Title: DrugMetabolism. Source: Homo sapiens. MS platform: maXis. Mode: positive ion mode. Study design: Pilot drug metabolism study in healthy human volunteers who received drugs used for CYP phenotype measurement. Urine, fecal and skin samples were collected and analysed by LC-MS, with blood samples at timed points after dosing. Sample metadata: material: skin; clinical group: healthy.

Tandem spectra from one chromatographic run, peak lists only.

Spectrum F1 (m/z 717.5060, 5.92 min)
mz:99.0756 ab:279
mz:115.0710 ab:288
mz:117.0865 ab:397
mz:157.1015 ab:286
mz:175.1298 ab:465
mz:186.1228 ab:999
mz:215.1442 ab:677
mz:233.1705 ab:233
mz:244.1644 ab:564
mz:273.1855 ab:603
mz:302.2073 ab:262
mz:331.2242 ab:303
mz:389.2508 ab:319
mz:447.2946 ab:402
mz:505.3329 ab:290
mz:563.3771 ab:222
mz:621.4224 ab:231
mz:717.5127 ab:421

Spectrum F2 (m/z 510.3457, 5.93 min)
mz:85.0969 ab:8
mz:89.0543 ab:21
mz:133.0835 ab:18
mz:166.0853 ab:5
mz:177.1093 ab:13
mz:210.1147 ab:7
mz:221.1390 ab:6
mz:254.1419 ab:6
mz:371.2169 ab:6
mz:373.2174 ab:11
mz:373.7093 ab:6
mz:427.3399 ab:22
mz:428.3456 ab:9
mz:499.8528 ab:10
mz:510.3460 ab:999

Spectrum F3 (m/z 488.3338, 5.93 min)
mz:80.0489 ab:5
mz:89.0547 ab:51
mz:102.0635 ab:8
mz:124.0776 ab:10
mz:133.0825 ab:32
mz:155.0983 ab:9
mz:166.0877 ab:7
mz:168.1085 ab:7
mz:175.0935 ab:8
mz:177.1116 ab:27
mz:199.1231 ab:7
mz:221.1354 ab:11
mz:232.1245 ab:9
mz:411.3561 ab:6
mz:477.3493 ab:6
mz:477.8379 ab:6
mz:481.2582 ab:5
mz:488.3323 ab:999

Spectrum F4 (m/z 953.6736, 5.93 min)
mz:949.7214 ab:23
mz:950.7191 ab:11
mz:951.5708 ab:9
mz:951.6036 ab:8
mz:951.6741 ab:7
mz:953.6729 ab:999

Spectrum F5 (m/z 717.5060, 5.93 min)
mz:99.0759 ab:235
mz:101.0917 ab:290
mz:117.0871 ab:539
mz:157.1004 ab:484
mz:175.1320 ab:420
mz:186.1241 ab:999
mz:215.1445 ab:893
mz:233.1763 ab:384
mz:243.1562 ab:233
mz:244.1663 ab:596
mz:273.1863 ab:535
mz:302.2044 ab:354
mz:331.2269 ab:240
mz:389.2540 ab:419
mz:447.2924 ab:568
mz:505.3325 ab:430
mz:563.3742 ab:519
mz:621.4137 ab:293

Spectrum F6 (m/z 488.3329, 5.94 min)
mz:89.0533 ab:29
mz:102.0626 ab:11
mz:133.0829 ab:15
mz:144.0894 ab:8
mz:155.0981 ab:9
mz:177.1072 ab:6
mz:187.7770 ab:6
mz:193.7657 ab:7
mz:195.1206 ab:6
mz:258.2291 ab:7
mz:302.2062 ab:6
mz:314.2194 ab:7
mz:351.1917 ab:8
mz:400.0921 ab:6
mz:405.3511 ab:10
mz:416.4845 ab:7
mz:477.8599 ab:7
mz:488.3328 ab:999

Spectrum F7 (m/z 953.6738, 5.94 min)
mz:133.0846 ab:9
mz:949.7189 ab:15
mz:950.7079 ab:9
mz:951.5717 ab:16
mz:951.6685 ab:12
mz:951.7145 ab:13
mz:953.6733 ab:999

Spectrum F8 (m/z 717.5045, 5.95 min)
mz:81.0255 ab:285
mz:101.0916 ab:288
mz:115.0719 ab:746
mz:117.0874 ab:877
mz:157.1049 ab:435
mz:175.1320 ab:461
mz:185.1139 ab:340
mz:186.1231 ab:999
mz:215.1435 ab:723
mz:233.1749 ab:454
mz:244.1649 ab:632
mz:273.1879 ab:376
mz:389.2498 ab:419
mz:447.2960 ab:625
mz:503.3179 ab:311
mz:505.3366 ab:488
mz:563.3806 ab:403
mz:679.4625 ab:281

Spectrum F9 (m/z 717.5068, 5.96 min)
mz:115.0708 ab:379
mz:117.0872 ab:457
mz:157.0992 ab:295
mz:157.1216 ab:341
mz:175.1320 ab:561
mz:185.1150 ab:416
mz:186.1230 ab:885
mz:214.1364 ab:307
mz:215.1427 ab:999
mz:233.1742 ab:320
mz:244.1640 ab:425
mz:273.1875 ab:499
mz:302.2075 ab:379
mz:389.2518 ab:360
mz:445.2761 ab:295
mz:505.3347 ab:394
mz:679.4567 ab:310
mz:713.9741 ab:390

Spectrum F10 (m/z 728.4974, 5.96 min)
mz:115.0689 ab:14
mz:117.0874 ab:16
mz:144.0675 ab:9
mz:175.1330 ab:14
mz:214.1380 ab:13
mz:224.1682 ab:10
mz:273.1876 ab:13
mz:331.2254 ab:10
mz:389.2482 ab:14
mz:447.3011 ab:16
mz:563.3763 ab:10
mz:633.2480 ab:11
mz:669.9666 ab:11
mz:718.5043 ab:19
mz:726.0223 ab:41
mz:726.5236 ab:41
mz:726.9780 ab:15
mz:728.4995 ab:999

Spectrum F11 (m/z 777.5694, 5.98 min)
mz:773.6176 ab:8
mz:774.6248 ab:5
mz:775.4760 ab:7
mz:775.5372 ab:7
mz:777.5694 ab:999

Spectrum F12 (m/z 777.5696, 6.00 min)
mz:773.6088 ab:6
mz:775.4785 ab:10
mz:775.5309 ab:13
mz:777.5692 ab:999

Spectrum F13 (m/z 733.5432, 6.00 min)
mz:731.5084 ab:6
mz:733.5433 ab:999

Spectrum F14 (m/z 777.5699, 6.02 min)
mz:115.0727 ab:17
mz:133.0806 ab:10
mz:228.8200 ab:7
mz:239.0894 ab:7
mz:313.7112 ab:7
mz:389.2705 ab:10
mz:409.7779 ab:8
mz:428.6513 ab:7
mz:435.2083 ab:8
mz:465.3595 ab:15
mz:467.7846 ab:7
mz:529.3618 ab:7
mz:706.9261 ab:8
mz:773.6093 ab:12
mz:774.5024 ab:7
mz:775.4686 ab:42
mz:775.5345 ab:78
mz:777.5692 ab:999

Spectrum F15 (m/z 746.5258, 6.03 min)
mz:101.0921 ab:282
mz:117.0871 ab:591
mz:157.1232 ab:216
mz:175.1309 ab:567
mz:186.1221 ab:999
mz:215.1444 ab:829
mz:244.1678 ab:392
mz:273.1860 ab:450
mz:291.2174 ab:267
mz:302.2078 ab:536
mz:331.2285 ab:366
mz:331.7267 ab:234
mz:389.2545 ab:265
mz:447.2950 ab:280
mz:563.3732 ab:360
mz:679.4578 ab:377
mz:737.4943 ab:267
mz:744.8427 ab:421

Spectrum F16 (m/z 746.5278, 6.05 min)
mz:99.0767 ab:364
mz:115.0720 ab:338
mz:117.0869 ab:727
mz:157.1021 ab:466
mz:157.1152 ab:496
mz:175.1307 ab:753
mz:186.1227 ab:891
mz:215.1434 ab:700
mz:244.1637 ab:999
mz:273.1859 ab:508
mz:302.2097 ab:520
mz:389.2531 ab:563
mz:447.2997 ab:390
mz:505.3359 ab:468
mz:506.3393 ab:390
mz:563.3752 ab:471
mz:621.4182 ab:510
mz:679.4607 ab:353

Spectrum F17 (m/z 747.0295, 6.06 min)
mz:99.0753 ab:440
mz:115.0712 ab:348
mz:117.0870 ab:826
mz:157.1013 ab:313
mz:175.1304 ab:372
mz:186.1227 ab:824
mz:215.1448 ab:941
mz:233.1751 ab:421
mz:244.1651 ab:999
mz:273.1867 ab:454
mz:331.2269 ab:339
mz:389.2506 ab:562
mz:447.2959 ab:599
mz:505.3382 ab:473
mz:563.3759 ab:611
mz:621.4090 ab:365
mz:679.4642 ab:409
mz:745.1737 ab:347

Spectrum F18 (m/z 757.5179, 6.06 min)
mz:244.1632 ab:11
mz:323.0888 ab:13
mz:337.1035 ab:23
mz:367.1127 ab:13
mz:389.2624 ab:11
mz:401.2888 ab:13
mz:445.3137 ab:22
mz:563.3889 ab:9
mz:621.4275 ab:16
mz:679.4536 ab:17
mz:737.5058 ab:10
mz:753.4869 ab:61
mz:754.4935 ab:79
mz:754.6091 ab:11
mz:755.0423 ab:19
mz:755.4987 ab:40
mz:755.5388 ab:39
mz:757.5175 ab:999

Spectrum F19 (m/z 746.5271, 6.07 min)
mz:101.0920 ab:315
mz:115.0711 ab:279
mz:117.0867 ab:643
mz:175.1295 ab:582
mz:185.1137 ab:380
mz:186.1225 ab:919
mz:215.1436 ab:864
mz:233.1731 ab:361
mz:244.1645 ab:999
mz:273.1863 ab:616
mz:302.2068 ab:454
mz:389.2515 ab:330
mz:447.2933 ab:411
mz:505.3366 ab:383
mz:563.3766 ab:379
mz:621.4211 ab:299
mz:679.4594 ab:280
mz:737.5009 ab:273

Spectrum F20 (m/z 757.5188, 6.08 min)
mz:117.0877 ab:23
mz:233.1734 ab:12
mz:273.1825 ab:11
mz:302.2069 ab:17
mz:323.0848 ab:11
mz:331.2297 ab:13
mz:337.0994 ab:10
mz:401.2967 ab:19
mz:445.3157 ab:11
mz:679.4545 ab:18
mz:737.4984 ab:11
mz:753.4894 ab:65
mz:754.0336 ab:13
mz:754.4913 ab:114
mz:755.0368 ab:23
mz:755.4979 ab:34
mz:755.5373 ab:39
mz:757.5165 ab:999

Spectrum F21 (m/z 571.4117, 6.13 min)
mz:81.0255 ab:797
mz:101.0899 ab:230
mz:115.1082 ab:992
mz:116.1091 ab:213
mz:117.0869 ab:439
mz:173.1520 ab:844
mz:174.1559 ab:192
mz:185.1345 ab:860
mz:214.1560 ab:999
mz:231.1909 ab:375
mz:243.1799 ab:182
mz:261.1078 ab:294
mz:337.1046 ab:341
mz:369.2529 ab:216
mz:371.2427 ab:283
mz:429.2791 ab:192
mz:553.3657 ab:172
mz:569.4451 ab:290

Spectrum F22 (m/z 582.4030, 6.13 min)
mz:85.0572 ab:9
mz:115.1081 ab:25
mz:173.1485 ab:18
mz:183.1128 ab:9
mz:185.1342 ab:26
mz:214.1610 ab:12
mz:231.1908 ab:10
mz:237.0001 ab:9
mz:243.1723 ab:11
mz:272.2005 ab:9
mz:429.3643 ab:10
mz:539.2905 ab:9
mz:564.5847 ab:9
mz:579.4017 ab:33
mz:579.6328 ab:14
mz:579.6644 ab:12
mz:580.4362 ab:20
mz:582.4032 ab:999

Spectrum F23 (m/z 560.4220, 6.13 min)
mz:99.0748 ab:134
mz:101.0933 ab:241
mz:108.0800 ab:116
mz:115.0725 ab:145
mz:115.1075 ab:981
mz:117.0871 ab:973
mz:118.0998 ab:180
mz:145.1200 ab:206
mz:173.1513 ab:999
mz:175.0824 ab:113
mz:175.1313 ab:587
mz:192.1318 ab:119
mz:233.1716 ab:212
mz:245.1458 ab:119
mz:274.2150 ab:110
mz:557.3113 ab:102
mz:557.4388 ab:328
mz:558.4313 ab:180

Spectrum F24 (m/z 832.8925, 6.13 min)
mz:133.0847 ab:75
mz:173.0648 ab:77
mz:215.1380 ab:78
mz:521.4248 ab:53
mz:583.4011 ab:74
mz:592.2521 ab:58
mz:687.4431 ab:48
mz:786.0459 ab:74
mz:787.3885 ab:53
mz:829.4621 ab:54
mz:829.6012 ab:71
mz:829.6436 ab:63
mz:829.9341 ab:80
mz:830.4119 ab:100
mz:830.6008 ab:64
mz:830.9117 ab:124
mz:831.3810 ab:141
mz:832.8970 ab:999

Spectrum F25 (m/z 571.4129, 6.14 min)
mz:81.0262 ab:458
mz:99.0383 ab:104
mz:115.1078 ab:625
mz:117.0857 ab:258
mz:173.1514 ab:999
mz:175.1303 ab:128
mz:185.1336 ab:554
mz:214.1545 ab:763
mz:231.1925 ab:299
mz:243.1746 ab:250
mz:272.1967 ab:143
mz:289.2349 ab:93
mz:337.1077 ab:112
mz:347.2802 ab:115
mz:371.2374 ab:125
mz:429.2747 ab:162
mz:493.4089 ab:130
mz:569.3377 ab:99

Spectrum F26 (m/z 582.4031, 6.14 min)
mz:124.0799 ab:12
mz:191.1793 ab:11
mz:215.0448 ab:11
mz:233.1745 ab:15
mz:243.1771 ab:17
mz:243.2260 ab:12
mz:261.1045 ab:11
mz:355.2814 ab:12
mz:361.0892 ab:11
mz:411.3272 ab:11
mz:441.3076 ab:11
mz:445.0967 ab:12
mz:558.0190 ab:45
mz:575.3654 ab:11
mz:579.3434 ab:12
mz:579.4386 ab:36
mz:580.4227 ab:18
mz:582.4055 ab:999

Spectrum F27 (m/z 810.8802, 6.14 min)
mz:117.0893 ab:123
mz:133.0828 ab:124
mz:166.1223 ab:54
mz:177.1177 ab:85
mz:215.1480 ab:65
mz:235.1794 ab:57
mz:273.1850 ab:63
mz:351.7298 ab:54
mz:365.1361 ab:126
mz:379.7587 ab:53
mz:447.2869 ab:57
mz:471.3087 ab:66
mz:696.4052 ab:52
mz:807.5262 ab:54
mz:807.5673 ab:54
mz:807.6461 ab:63
mz:808.4200 ab:83
mz:810.8796 ab:999

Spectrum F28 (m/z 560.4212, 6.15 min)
mz:83.0784 ab:180
mz:115.0803 ab:100
mz:115.1089 ab:432
mz:117.0872 ab:999
mz:145.1130 ab:100
mz:173.1519 ab:638
mz:175.1336 ab:577
mz:176.1357 ab:155
mz:189.1106 ab:103
mz:199.1478 ab:106
mz:231.1990 ab:158
mz:233.1473 ab:148
mz:233.1707 ab:129
mz:281.2295 ab:126
mz:311.2990 ab:119
mz:495.1459 ab:103
mz:557.4404 ab:300
mz:560.4241 ab:139

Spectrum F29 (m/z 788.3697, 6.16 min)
mz:89.0553 ab:50
mz:163.0763 ab:44
mz:175.1332 ab:40
mz:337.1091 ab:47
mz:365.1370 ab:54
mz:471.3051 ab:57
mz:785.5314 ab:111
mz:785.6061 ab:45
mz:785.8909 ab:74
mz:786.0372 ab:67
mz:786.3785 ab:67
mz:786.4590 ab:52
mz:786.5423 ab:992
mz:788.3658 ab:999

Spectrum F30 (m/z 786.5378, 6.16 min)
mz:147.0363 ab:37
mz:175.1316 ab:64
mz:207.1032 ab:42
mz:273.1843 ab:38
mz:299.0582 ab:39
mz:331.2306 ab:38
mz:337.0977 ab:55
mz:338.1076 ab:51
mz:365.1313 ab:142
mz:366.1333 ab:50
mz:471.3191 ab:48
mz:783.5272 ab:62
mz:783.6054 ab:35
mz:783.8696 ab:97
mz:784.0667 ab:93
mz:784.2106 ab:88
mz:784.5322 ab:65
mz:786.5378 ab:999

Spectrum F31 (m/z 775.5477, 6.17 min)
mz:99.0764 ab:438
mz:101.0909 ab:382
mz:115.0719 ab:386
mz:117.0855 ab:452
mz:175.1305 ab:474
mz:186.1200 ab:968
mz:214.1378 ab:323
mz:215.1440 ab:999
mz:233.1763 ab:368
mz:244.1657 ab:780
mz:273.1846 ab:707
mz:302.2052 ab:565
mz:302.7137 ab:464
mz:331.2315 ab:325
mz:389.2555 ab:452
mz:447.3062 ab:422
mz:505.3365 ab:431
mz:737.5000 ab:280

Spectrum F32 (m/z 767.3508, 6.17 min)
mz:87.0393 ab:112
mz:99.0751 ab:225
mz:108.0806 ab:353
mz:115.0732 ab:200
mz:117.0882 ab:351
mz:137.1033 ab:295
mz:157.1200 ab:121
mz:166.1244 ab:213
mz:175.1316 ab:446
mz:204.1538 ab:124
mz:233.1754 ab:285
mz:262.1966 ab:245
mz:291.2130 ab:441
mz:367.2697 ab:106
mz:764.4905 ab:115
mz:764.5197 ab:114
mz:765.0156 ab:125
mz:767.3532 ab:999

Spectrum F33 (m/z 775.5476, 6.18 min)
mz:115.0725 ab:423
mz:117.0875 ab:621
mz:175.1319 ab:291
mz:185.1134 ab:281
mz:186.1220 ab:999
mz:215.1442 ab:552
mz:233.1749 ab:286
mz:235.1594 ab:249
mz:244.1666 ab:866
mz:273.1877 ab:464
mz:302.2084 ab:608
mz:302.7114 ab:271
mz:331.2306 ab:389
mz:389.2522 ab:294
mz:447.2981 ab:382
mz:505.3369 ab:364
mz:563.3750 ab:334
mz:621.4216 ab:374

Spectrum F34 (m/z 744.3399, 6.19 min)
mz:89.0546 ab:86
mz:115.0705 ab:55
mz:117.0865 ab:51
mz:163.0753 ab:46
mz:207.1060 ab:63
mz:217.1959 ab:46
mz:244.1682 ab:51
mz:262.7243 ab:42
mz:359.7188 ab:41
mz:647.4722 ab:50
mz:740.3904 ab:45
mz:741.4009 ab:53
mz:741.5230 ab:59
mz:741.5741 ab:41
mz:741.8665 ab:40
mz:742.3502 ab:57
mz:742.5088 ab:90
mz:744.3389 ab:999

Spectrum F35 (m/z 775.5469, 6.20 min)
mz:117.0877 ab:477
mz:157.0993 ab:316
mz:157.1212 ab:252
mz:175.1317 ab:512
mz:185.1151 ab:342
mz:186.1224 ab:999
mz:215.1438 ab:745
mz:243.1574 ab:245
mz:244.1646 ab:580
mz:273.1859 ab:527
mz:302.2081 ab:377
mz:331.2260 ab:277
mz:389.2525 ab:245
mz:447.2930 ab:304
mz:505.3367 ab:340
mz:563.3751 ab:262
mz:621.4200 ab:260
mz:679.4623 ab:231

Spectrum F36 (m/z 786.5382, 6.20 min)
mz:117.0891 ab:15
mz:175.1337 ab:12
mz:186.1212 ab:31
mz:272.1835 ab:8
mz:273.1786 ab:10
mz:291.2199 ab:8
mz:365.1343 ab:15
mz:389.2519 ab:13
mz:505.3313 ab:9
mz:563.3623 ab:8
mz:622.4318 ab:7
mz:737.5056 ab:9
mz:783.5444 ab:10
mz:783.8694 ab:13
mz:784.0560 ab:29
mz:784.2092 ab:16
mz:784.5630 ab:34
mz:786.5388 ab:999

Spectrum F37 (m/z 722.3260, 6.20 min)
mz:87.0391 ab:30
mz:99.0799 ab:44
mz:115.0697 ab:89
mz:117.0868 ab:78
mz:139.8719 ab:31
mz:147.0408 ab:39
mz:175.1332 ab:64
mz:188.1081 ab:40
mz:291.2109 ab:47
mz:299.0620 ab:42
mz:525.3816 ab:30
mz:607.3905 ab:30
mz:647.4722 ab:48
mz:719.4994 ab:37
mz:719.8441 ab:78
mz:720.4506 ab:32
mz:720.4865 ab:35
mz:722.3259 ab:999

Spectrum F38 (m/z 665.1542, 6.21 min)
mz:99.0753 ab:403
mz:108.0812 ab:326
mz:115.0740 ab:188
mz:117.0873 ab:999
mz:118.0911 ab:125
mz:137.1036 ab:507
mz:166.1252 ab:242
mz:175.1303 ab:682
mz:233.1693 ab:306
mz:234.1824 ab:154
mz:291.2130 ab:199
mz:325.1989 ab:125
mz:357.2601 ab:235
mz:358.2659 ab:120
mz:365.1344 ab:127
mz:367.2659 ab:172
mz:401.2923 ab:238
mz:663.4632 ab:183

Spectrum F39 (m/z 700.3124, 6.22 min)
mz:83.0771 ab:46
mz:133.0830 ab:73
mz:168.1040 ab:41
mz:177.1145 ab:67
mz:233.1676 ab:52
mz:251.1292 ab:60
mz:262.2635 ab:67
mz:337.0984 ab:83
mz:375.1530 ab:48
mz:496.3169 ab:55
mz:499.3760 ab:43
mz:563.3754 ab:64
mz:696.4529 ab:57
mz:696.5692 ab:46
mz:697.4301 ab:50
mz:697.5873 ab:42
mz:698.4681 ab:78
mz:700.3113 ab:999

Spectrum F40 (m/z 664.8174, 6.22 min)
mz:99.0748 ab:198
mz:108.0817 ab:999
mz:115.0686 ab:252
mz:117.0880 ab:849
mz:137.1038 ab:552
mz:166.1239 ab:262
mz:175.1318 ab:795
mz:204.1545 ab:375
mz:233.1725 ab:989
mz:234.1715 ab:181
mz:262.1958 ab:205
mz:349.2640 ab:331
mz:365.1329 ab:215
mz:401.2893 ab:184
mz:407.2999 ab:174
mz:551.3381 ab:177
mz:608.4103 ab:201
mz:662.4766 ab:194

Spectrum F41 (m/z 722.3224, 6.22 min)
mz:99.0711 ab:124
mz:108.0836 ab:191
mz:117.0872 ab:275
mz:137.1028 ab:127
mz:151.0872 ab:137
mz:175.1304 ab:449
mz:177.1164 ab:127
mz:207.1039 ab:148
mz:217.1008 ab:151
mz:233.1749 ab:211
mz:291.2176 ab:117
mz:293.1856 ab:121
mz:337.1003 ab:127
mz:685.4573 ab:168
mz:719.3411 ab:144
mz:719.5958 ab:141
mz:720.4706 ab:154
mz:722.3298 ab:999

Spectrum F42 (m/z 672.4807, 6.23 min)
mz:81.0253 ab:260
mz:99.0755 ab:408
mz:108.0827 ab:702
mz:115.0718 ab:583
mz:117.0874 ab:999
mz:137.1035 ab:691
mz:157.1223 ab:373
mz:175.1308 ab:891
mz:186.1232 ab:355
mz:195.8043 ab:423
mz:206.1388 ab:237
mz:215.1476 ab:444
mz:224.1696 ab:620
mz:233.1754 ab:689
mz:234.8312 ab:250
mz:291.2159 ab:302
mz:447.2943 ab:368
mz:505.3370 ab:326

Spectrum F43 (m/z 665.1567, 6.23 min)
mz:87.0385 ab:174
mz:99.0763 ab:248
mz:108.0809 ab:237
mz:117.0872 ab:999
mz:118.0912 ab:187
mz:119.0500 ab:114
mz:137.1025 ab:287
mz:157.1239 ab:155
mz:166.1269 ab:504
mz:175.1314 ab:788
mz:195.1492 ab:142
mz:233.1739 ab:399
mz:262.1939 ab:119
mz:291.2167 ab:114
mz:357.2686 ab:136
mz:367.2749 ab:129
mz:495.2671 ab:112
mz:663.4723 ab:172

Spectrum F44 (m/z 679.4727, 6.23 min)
mz:117.0867 ab:80
mz:186.1209 ab:93
mz:247.8245 ab:64
mz:248.1664 ab:117
mz:267.1792 ab:59
mz:302.2058 ab:62
mz:313.2038 ab:49
mz:337.1059 ab:403
mz:338.1075 ab:119
mz:351.2295 ab:52
mz:365.1367 ab:999
mz:366.1396 ab:163
mz:371.2453 ab:46
mz:380.2437 ab:49
mz:409.2651 ab:51
mz:496.3306 ab:57
mz:496.8398 ab:49
mz:516.3571 ab:44

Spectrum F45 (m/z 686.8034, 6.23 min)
mz:117.0886 ab:64
mz:137.1040 ab:87
mz:175.1315 ab:116
mz:215.1497 ab:45
mz:228.8152 ab:45
mz:233.1790 ab:79
mz:262.1310 ab:50
mz:295.1561 ab:50
mz:358.7036 ab:59
mz:386.7437 ab:43
mz:415.2333 ab:43
mz:603.4418 ab:111
mz:641.4048 ab:45
mz:683.4929 ab:56
mz:684.0508 ab:43
mz:684.4659 ab:43
mz:684.6709 ab:45
mz:686.8018 ab:999

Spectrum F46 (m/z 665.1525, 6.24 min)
mz:87.0386 ab:151
mz:99.0770 ab:223
mz:108.0805 ab:717
mz:115.0700 ab:306
mz:117.0869 ab:999
mz:137.1035 ab:623
mz:157.1225 ab:138
mz:166.1253 ab:521
mz:173.1173 ab:149
mz:175.1322 ab:881
mz:176.1327 ab:114
mz:195.1507 ab:137
mz:204.1545 ab:147
mz:233.1723 ab:438
mz:291.2133 ab:268
mz:365.1408 ab:172
mz:483.3470 ab:130
mz:663.4682 ab:207

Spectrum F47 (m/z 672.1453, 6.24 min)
mz:99.0769 ab:436
mz:108.0816 ab:999
mz:115.0704 ab:648
mz:117.0881 ab:917
mz:137.1043 ab:542
mz:166.1245 ab:799
mz:175.1324 ab:597
mz:186.1217 ab:281
mz:195.8057 ab:357
mz:215.1490 ab:433
mz:233.1782 ab:578
mz:253.1939 ab:330
mz:331.2283 ab:294
mz:389.2483 ab:279
mz:427.3018 ab:288
mz:447.2975 ab:469
mz:563.3802 ab:303
mz:621.4130 ab:321

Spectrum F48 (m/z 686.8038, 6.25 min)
mz:81.0311 ab:49
mz:83.0798 ab:46
mz:117.0859 ab:141
mz:157.1194 ab:59
mz:173.1195 ab:52
mz:233.1735 ab:96
mz:286.8592 ab:45
mz:290.1493 ab:59
mz:306.2121 ab:48
mz:357.1983 ab:51
mz:389.2509 ab:74
mz:466.2868 ab:45
mz:603.4551 ab:106
mz:604.4559 ab:77
mz:684.4839 ab:117
mz:684.6558 ab:89
mz:684.9790 ab:57
mz:686.8018 ab:999

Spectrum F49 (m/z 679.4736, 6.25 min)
mz:186.1255 ab:66
mz:244.1645 ab:88
mz:247.8299 ab:62
mz:248.1702 ab:59
mz:313.1966 ab:58
mz:337.1060 ab:565
mz:338.1103 ab:143
mz:365.1365 ab:999
mz:366.1417 ab:244
mz:380.2514 ab:65
mz:389.2559 ab:64
mz:409.2621 ab:60
mz:438.2907 ab:87
mz:438.7999 ab:60
mz:467.3065 ab:68
mz:496.3310 ab:105
mz:525.3516 ab:55
mz:554.3677 ab:74

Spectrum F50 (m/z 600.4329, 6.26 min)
mz:81.0258 ab:543
mz:101.0937 ab:110
mz:115.1068 ab:597
mz:117.0872 ab:538
mz:173.1515 ab:999
mz:175.1305 ab:156
mz:185.1333 ab:584
mz:214.1528 ab:474
mz:231.1931 ab:295
mz:233.1752 ab:119
mz:243.1714 ab:185
mz:301.2230 ab:112
mz:365.1394 ab:139
mz:371.2414 ab:105
mz:429.2761 ab:138
mz:487.3259 ab:109
mz:597.4890 ab:127
mz:600.4276 ab:163

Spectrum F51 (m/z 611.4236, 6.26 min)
mz:133.0829 ab:25
mz:185.1306 ab:16
mz:188.1019 ab:16
mz:231.1947 ab:17
mz:255.1713 ab:20
mz:273.1075 ab:15
mz:273.1889 ab:25
mz:301.2226 ab:28
mz:313.1948 ab:17
mz:314.9111 ab:15
mz:325.0804 ab:17
mz:337.1021 ab:38
mz:411.3722 ab:15
mz:607.3900 ab:20
mz:608.4102 ab:16
mz:609.4666 ab:42
mz:609.5021 ab:32
mz:611.4258 ab:999

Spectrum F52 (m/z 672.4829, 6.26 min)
mz:81.0271 ab:258
mz:87.0365 ab:521
mz:99.0785 ab:305
mz:108.0817 ab:552
mz:115.0715 ab:395
mz:117.0885 ab:999
mz:118.0884 ab:368
mz:137.1041 ab:928
mz:157.1192 ab:584
mz:166.1268 ab:442
mz:175.1305 ab:689
mz:186.1250 ab:502
mz:195.1453 ab:694
mz:215.1500 ab:274
mz:233.1746 ab:343
mz:447.2913 ab:645
mz:505.3329 ab:365
mz:563.3773 ab:258

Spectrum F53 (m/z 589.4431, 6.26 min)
mz:79.0601 ab:109
mz:99.0733 ab:125
mz:101.0914 ab:89
mz:115.1067 ab:598
mz:117.0874 ab:999
mz:173.1526 ab:582
mz:174.1426 ab:173
mz:175.1269 ab:224
mz:231.1922 ab:97
mz:233.1708 ab:214
mz:234.1758 ab:163
mz:249.1398 ab:125
mz:290.2627 ab:92
mz:349.2602 ab:114
mz:558.0031 ab:122
mz:558.0451 ab:94
mz:586.3531 ab:173
mz:587.3879 ab:89

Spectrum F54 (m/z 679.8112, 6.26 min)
mz:99.0776 ab:47
mz:233.1712 ab:48
mz:247.8309 ab:78
mz:267.1734 ab:58
mz:337.1058 ab:446
mz:338.1054 ab:95
mz:365.1377 ab:999
mz:366.1424 ab:305
mz:367.1331 ab:43
mz:389.2501 ab:43
mz:438.2875 ab:55
mz:447.2914 ab:72
mz:467.3103 ab:55
mz:661.4546 ab:55
mz:678.3055 ab:55

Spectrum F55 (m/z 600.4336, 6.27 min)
mz:81.0260 ab:508
mz:115.1088 ab:649
mz:117.0870 ab:385
mz:137.1020 ab:110
mz:173.1522 ab:999
mz:175.1299 ab:238
mz:185.1320 ab:496
mz:214.1537 ab:721
mz:231.1913 ab:231
mz:233.1713 ab:246
mz:243.1777 ab:486
mz:272.1997 ab:110
mz:301.2111 ab:130
mz:337.1023 ab:125
mz:365.1381 ab:195
mz:428.3035 ab:118
mz:430.2854 ab:108
mz:487.3474 ab:112

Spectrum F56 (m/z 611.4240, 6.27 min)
mz:104.0447 ab:11
mz:115.1043 ab:12
mz:133.0805 ab:28
mz:137.0569 ab:10
mz:173.1181 ab:10
mz:217.1042 ab:26
mz:229.0054 ab:12
mz:255.1175 ab:10
mz:261.2021 ab:10
mz:425.3797 ab:10
mz:531.2093 ab:11
mz:550.3459 ab:11
mz:600.4230 ab:11
mz:608.8644 ab:18
mz:609.3420 ab:19
mz:609.4540 ab:26
mz:609.5077 ab:38
mz:611.4225 ab:999

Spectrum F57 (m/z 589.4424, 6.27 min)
mz:115.0731 ab:96
mz:115.1085 ab:659
mz:116.1134 ab:123
mz:117.0877 ab:999
mz:118.0906 ab:123
mz:173.1506 ab:317
mz:175.1297 ab:561
mz:193.1425 ab:98
mz:233.1700 ab:203
mz:234.1807 ab:146
mz:255.2291 ab:100
mz:291.2232 ab:141
mz:309.3215 ab:96
mz:455.2401 ab:100
mz:586.0463 ab:132
mz:586.3524 ab:196
mz:587.4717 ab:98
mz:589.4448 ab:100

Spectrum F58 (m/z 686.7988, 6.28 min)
mz:115.0693 ab:99
mz:117.0859 ab:68
mz:133.0843 ab:60
mz:175.1254 ab:59
mz:224.1713 ab:50
mz:233.1736 ab:90
mz:291.1559 ab:49
mz:409.7185 ab:43
mz:409.7767 ab:54
mz:425.3077 ab:56
mz:447.2905 ab:59
mz:467.3115 ab:81
mz:525.3847 ab:46
mz:536.5242 ab:48
mz:563.3834 ab:60
mz:612.2343 ab:49
mz:683.4411 ab:61
mz:686.8017 ab:999

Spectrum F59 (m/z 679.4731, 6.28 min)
mz:81.0250 ab:69
mz:117.0852 ab:83
mz:157.1006 ab:82
mz:175.1336 ab:69
mz:215.1443 ab:71
mz:267.1754 ab:105
mz:273.1830 ab:78
mz:337.1049 ab:480
mz:351.2242 ab:64
mz:365.1358 ab:999
mz:366.1378 ab:259
mz:380.2474 ab:75
mz:409.2748 ab:80
mz:409.7677 ab:65
mz:438.7870 ab:91
mz:467.3070 ab:109
mz:583.3945 ab:63
mz:621.4158 ab:60

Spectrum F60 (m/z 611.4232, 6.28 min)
mz:115.1082 ab:21
mz:173.1488 ab:17
mz:174.1560 ab:16
mz:193.1578 ab:9
mz:214.1579 ab:13
mz:272.1949 ab:12
mz:295.2047 ab:9
mz:331.2379 ab:12
mz:425.3835 ab:11
mz:591.5451 ab:9
mz:597.5853 ab:10
mz:603.1473 ab:9
mz:608.3638 ab:15
mz:608.9407 ab:26
mz:609.3554 ab:11
mz:609.4585 ab:14
mz:609.4995 ab:18
mz:611.4239 ab:999
